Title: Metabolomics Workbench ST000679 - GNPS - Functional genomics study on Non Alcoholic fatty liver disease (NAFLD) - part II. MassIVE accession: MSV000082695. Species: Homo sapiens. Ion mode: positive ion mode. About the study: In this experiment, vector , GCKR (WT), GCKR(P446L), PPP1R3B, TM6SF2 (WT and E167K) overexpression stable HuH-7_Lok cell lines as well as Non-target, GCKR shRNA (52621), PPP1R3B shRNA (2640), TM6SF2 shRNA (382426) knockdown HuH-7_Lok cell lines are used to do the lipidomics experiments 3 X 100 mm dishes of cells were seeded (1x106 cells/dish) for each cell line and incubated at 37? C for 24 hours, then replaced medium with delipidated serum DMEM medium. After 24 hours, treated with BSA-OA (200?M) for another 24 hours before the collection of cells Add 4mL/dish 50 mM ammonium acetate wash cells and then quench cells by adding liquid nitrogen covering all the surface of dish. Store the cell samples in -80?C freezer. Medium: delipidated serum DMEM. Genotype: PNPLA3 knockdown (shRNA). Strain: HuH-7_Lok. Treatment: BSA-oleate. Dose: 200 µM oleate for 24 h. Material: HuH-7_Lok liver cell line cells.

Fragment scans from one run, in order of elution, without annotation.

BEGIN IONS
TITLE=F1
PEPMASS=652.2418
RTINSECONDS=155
184.072 19
296.203 23
321.210 15
322.212 14
579.232 15
579.257 9
581.234 8
581.244 6
635.292 100
635.341 22
635.396 6
637.292 10
637.317 23
644.318 9
END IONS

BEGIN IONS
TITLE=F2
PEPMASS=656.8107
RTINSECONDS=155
525.180 5
527.187 8
581.242 23
582.248 9
583.248 37
584.250 4
637.305 73
638.312 5
639.313 100
640.310 15
654.332 11
656.807 26
END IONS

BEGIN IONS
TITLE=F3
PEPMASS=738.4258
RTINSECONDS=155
102.091 3
102.128 19
525.193 1
581.239 6
637.303 20
659.292 1
738.421 100
END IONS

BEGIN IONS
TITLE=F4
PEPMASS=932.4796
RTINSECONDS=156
581.240 11
637.306 100
654.333 43
932.486 9
END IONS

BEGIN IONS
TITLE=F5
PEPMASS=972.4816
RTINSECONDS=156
581.244 19
637.306 100
638.311 13
654.333 40
972.484 26
END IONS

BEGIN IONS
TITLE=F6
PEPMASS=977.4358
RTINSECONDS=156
659.289 100
660.290 7
977.440 84
END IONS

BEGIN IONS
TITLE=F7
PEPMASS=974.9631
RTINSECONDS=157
581.243 15
637.305 100
638.310 16
639.312 6
654.332 20
659.287 72
660.286 8
966.447 4
974.961 61
END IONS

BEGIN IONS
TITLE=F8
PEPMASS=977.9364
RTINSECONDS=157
659.288 75
659.789 4
660.292 37
977.938 100
END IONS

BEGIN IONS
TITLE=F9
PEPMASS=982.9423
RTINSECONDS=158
581.243 12
637.303 88
638.315 7
654.331 21
675.260 100
676.268 6
982.947 48
END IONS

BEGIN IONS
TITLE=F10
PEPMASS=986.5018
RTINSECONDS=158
581.244 13
637.304 100
638.302 9
654.332 24
659.287 29
660.291 18
661.301 6
675.263 21
676.267 20
677.271 11
682.364 92
683.362 7
END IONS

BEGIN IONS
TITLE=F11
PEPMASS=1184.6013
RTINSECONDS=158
397.203 5
531.275 100
548.301 12
637.309 6
1184.603 48
END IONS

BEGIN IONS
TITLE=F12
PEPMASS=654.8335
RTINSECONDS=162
337.025 5
393.087 5
525.182 16
581.244 57
582.249 13
637.306 100
638.312 46
END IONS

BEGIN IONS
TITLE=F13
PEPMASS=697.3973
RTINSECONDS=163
525.179 7
581.244 30
637.307 100
END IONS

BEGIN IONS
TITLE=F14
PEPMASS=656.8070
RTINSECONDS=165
527.188 7
581.238 7
582.247 7
583.251 31
637.306 26
639.312 100
640.309 11
656.812 9
END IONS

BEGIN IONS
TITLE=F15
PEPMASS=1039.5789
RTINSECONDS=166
403.281 39
659.285 100
1039.587 94
END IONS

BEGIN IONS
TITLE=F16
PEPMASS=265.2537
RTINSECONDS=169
55.061 4
57.074 3
67.059 4
79.056 6
83.088 3
84.996 4
107.082 4
109.103 4
111.116 4
135.115 3
145.055 3
149.024 64
163.143 3
177.077 3
182.044 3
205.069 3
205.087 6
205.102 3
247.239 10
247.247 4
265.253 100
END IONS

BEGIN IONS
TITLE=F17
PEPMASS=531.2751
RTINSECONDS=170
119.086 43
133.065 9
235.150 3
263.128 8
307.119 4
397.201 11
411.183 7
531.275 100
END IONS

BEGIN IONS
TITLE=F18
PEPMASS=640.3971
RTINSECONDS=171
59.062 7
102.128 23
284.183 9
284.298 12
302.137 13
339.028 13
362.300 7
520.247 4
528.198 21
528.208 8
539.249 34
583.237 9
583.264 9
584.263 100
623.331 32
END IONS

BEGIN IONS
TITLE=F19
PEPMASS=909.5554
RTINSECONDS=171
553.255 100
909.548 23
END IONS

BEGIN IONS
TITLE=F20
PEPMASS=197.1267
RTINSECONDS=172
57.079 4
84.080 5
113.035 64
113.950 9
138.091 5
141.089 15
155.083 49
155.975 7
155.984 10
162.086 10
180.111 3
197.127 100
END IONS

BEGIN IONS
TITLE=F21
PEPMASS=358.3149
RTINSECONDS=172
55.057 4
69.073 5
87.045 19
93.069 4
95.087 5
111.077 4
122.105 10
135.114 4
136.118 5
150.132 6
163.147 6
212.235 10
247.240 6
248.245 35
256.963 23
265.254 16
266.256 54
284.266 14
298.275 46
340.293 100
341.094 80
341.299 7
END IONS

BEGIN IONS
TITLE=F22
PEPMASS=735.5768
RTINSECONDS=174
379.282 100
735.575 13
END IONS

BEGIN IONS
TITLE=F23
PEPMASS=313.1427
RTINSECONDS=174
91.054 89
149.022 100
205.085 34
296.241 6
313.145 50
END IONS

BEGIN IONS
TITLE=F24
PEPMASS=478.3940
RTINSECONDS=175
88.112 96
91.059 4
137.135 8
167.993 8
297.178 6
371.113 4
387.165 9
404.216 47
407.366 7
443.272 7
443.386 10
460.225 10
461.274 8
461.309 13
461.344 8
478.388 100
END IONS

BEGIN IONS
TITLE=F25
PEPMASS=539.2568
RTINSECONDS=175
107.049 3
129.070 1
131.049 1
131.085 2
141.068 1
144.056 2
159.080 21
175.015 6
231.077 6
253.124 3
477.253 3
479.272 1
483.193 11
539.253 100
END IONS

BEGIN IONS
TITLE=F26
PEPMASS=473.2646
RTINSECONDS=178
59.063 19
88.078 3
88.114 60
432.236 3
456.385 4
473.266 100
END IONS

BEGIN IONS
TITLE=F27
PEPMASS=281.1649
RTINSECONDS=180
123.035 5
149.022 54
150.026 88
151.027 100
205.083 5
206.090 8
207.091 17
281.165 25
END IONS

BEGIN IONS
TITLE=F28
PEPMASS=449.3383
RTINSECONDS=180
59.062 40
171.079 2
366.192 6
366.227 2
368.341 7
386.334 3
386.352 13
414.342 24
449.343 100
END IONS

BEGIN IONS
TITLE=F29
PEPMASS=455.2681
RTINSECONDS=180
321.209 89
321.245 4
335.227 21
377.226 8
395.230 4
395.244 12
414.269 18
455.267 100
END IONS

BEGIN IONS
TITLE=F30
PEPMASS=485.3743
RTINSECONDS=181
59.062 2
71.060 2
100.115 16
129.069 2
207.083 2
339.307 12
365.258 4
380.342 3
382.361 5
485.376 100
END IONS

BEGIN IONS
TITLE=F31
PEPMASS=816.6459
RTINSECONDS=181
177.112 1
184.073 3
257.249 3
301.274 1
491.394 5
538.289 2
613.466 4
631.565 6
639.518 1
657.500 3
675.503 1
762.493 2
780.482 1
780.514 3
780.544 2
798.528 23
798.571 3
799.605 2
816.638 100
END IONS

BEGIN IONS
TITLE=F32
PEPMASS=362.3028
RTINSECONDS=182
71.095 5
81.069 5
85.102 7
95.087 12
109.099 6
119.082 4
123.118 8
183.177 4
185.127 4
235.203 5
235.245 8
241.985 5
253.217 5
253.256 22
260.956 8
277.212 9
295.222 12
309.237 21
321.207 8
327.205 5
327.228 5
327.255 17
327.287 100
345.187 6
345.250 8
345.269 17
345.301 49
362.304 71
END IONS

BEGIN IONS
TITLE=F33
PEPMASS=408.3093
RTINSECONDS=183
81.019 7
94.026 4
149.021 10
150.090 5
164.103 4
178.118 5
192.136 4
206.152 5
220.167 4
221.175 49
222.185 4
248.163 5
250.177 71
266.173 27
362.301 16
391.287 12
406.291 16
408.307 100
END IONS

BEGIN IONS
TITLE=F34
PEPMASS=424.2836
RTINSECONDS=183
88.113 1
96.993 2
222.124 3
237.146 31
239.156 3
265.159 2
266.151 11
266.165 2
273.273 2
315.282 3
323.220 5
383.240 1
383.260 1
406.392 1
407.312 2
407.327 6
407.357 3
407.368 1
422.266 12
424.280 100
END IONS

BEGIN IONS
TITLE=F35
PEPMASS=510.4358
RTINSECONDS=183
89.062 4
133.084 3
177.112 4
184.078 3
283.174 10
299.294 6
449.388 2
451.287 3
493.409 53
510.436 100
END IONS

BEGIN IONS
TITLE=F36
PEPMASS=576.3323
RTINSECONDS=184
119.085 25
133.063 5
263.125 12
280.162 4
307.119 4
397.203 12
411.180 9
531.271 100
576.331 71
END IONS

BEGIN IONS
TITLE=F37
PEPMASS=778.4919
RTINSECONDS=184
164.097 3
184.073 2
615.402 21
637.438 1
718.290 1
761.340 3
778.489 100
END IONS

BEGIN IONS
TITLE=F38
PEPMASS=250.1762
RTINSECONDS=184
59.061 11
124.087 14
149.072 22
166.132 5
166.142 7
208.109 11
208.122 7
208.160 26
215.130 11
232.068 15
250.176 100
END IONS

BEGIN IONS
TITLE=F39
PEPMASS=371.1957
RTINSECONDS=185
59.063 97
88.115 36
89.118 16
129.058 32
166.952 6
227.128 11
259.192 25
268.991 8
284.201 4
325.323 9
325.338 17
326.326 52
326.342 45
353.317 4
355.066 9
355.082 9
371.195 100
END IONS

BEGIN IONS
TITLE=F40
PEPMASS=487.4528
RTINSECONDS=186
59.062 24
88.116 48
102.131 100
133.061 13
203.142 24
209.075 16
209.094 16
341.304 32
361.220 43
367.289 77
405.316 46
427.286 71
427.312 24
428.363 35
446.236 36
END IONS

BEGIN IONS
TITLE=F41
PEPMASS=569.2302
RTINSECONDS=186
59.064 1
164.916 3
171.149 1
213.010 2
291.197 1
299.287 2
301.139 1
465.257 1
552.445 6
569.231 100
END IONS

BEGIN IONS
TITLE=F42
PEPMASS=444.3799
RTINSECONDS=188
59.063 31
166.096 2
309.211 19
310.213 45
384.257 10
427.334 3
427.367 3
427.430 3
444.379 100
END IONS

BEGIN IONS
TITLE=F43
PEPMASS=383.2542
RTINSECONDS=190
95.086 4
109.100 5
273.257 6
291.266 13
301.141 88
309.210 10
323.227 91
324.229 8
365.294 6
365.311 16
383.256 100
END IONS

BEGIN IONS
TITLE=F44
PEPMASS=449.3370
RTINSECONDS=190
59.062 36
104.993 10
117.010 6
243.018 9
307.254 4
315.229 7
367.281 100
389.258 16
389.275 13
449.339 91
END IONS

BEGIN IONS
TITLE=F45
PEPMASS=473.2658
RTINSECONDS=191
59.062 15
88.114 5
413.265 4
417.214 3
455.310 2
455.354 2
455.382 3
456.333 2
473.262 100
END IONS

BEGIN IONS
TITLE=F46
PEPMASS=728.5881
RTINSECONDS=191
309.211 7
310.215 6
443.271 9
444.275 11
608.508 5
667.523 5
668.519 100
728.582 99
END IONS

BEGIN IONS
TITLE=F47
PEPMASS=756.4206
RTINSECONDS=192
59.063 38
184.075 19
219.179 33
320.085 51
329.245 12
339.294 20
411.247 36
412.249 39
520.261 33
538.247 53
538.267 15
571.249 19
573.422 71
597.455 35
600.247 12
615.484 51
638.301 20
696.369 38
696.427 13
696.489 51
697.398 25
720.470 30
720.503 100
721.481 13
738.435 13
738.473 78
739.406 22
739.437 13
END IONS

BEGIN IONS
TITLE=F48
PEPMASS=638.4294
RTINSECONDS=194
59.063 12
123.117 1
292.886 1
339.285 3
360.200 1
470.114 1
526.190 4
553.252 1
581.230 1
582.250 11
582.276 2
603.527 2
621.306 2
621.329 6
621.458 1
638.428 100
END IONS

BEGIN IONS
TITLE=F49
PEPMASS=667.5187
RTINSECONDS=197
309.210 14
323.226 28
383.246 4
607.498 33
667.518 100
END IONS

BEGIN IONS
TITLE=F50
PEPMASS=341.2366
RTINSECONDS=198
59.064 4
152.057 6
165.075 5
175.007 9
177.092 4
181.085 4
221.160 5
229.039 17
281.004 7
281.250 6
296.281 4
299.197 4
323.224 100
323.302 7
324.285 6
341.233 9
END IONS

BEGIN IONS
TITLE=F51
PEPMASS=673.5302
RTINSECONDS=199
283.106 5
302.145 19
303.148 23
329.242 100
367.252 14
367.285 58
393.278 16
393.299 71
394.271 6
394.300 67
395.303 77
399.240 6
468.371 15
484.353 4
531.434 5
532.412 18
532.430 17
591.539 12
613.178 5
613.290 5
613.502 72
613.530 10
631.519 5
638.481 8
656.246 8
656.486 5
656.510 8
END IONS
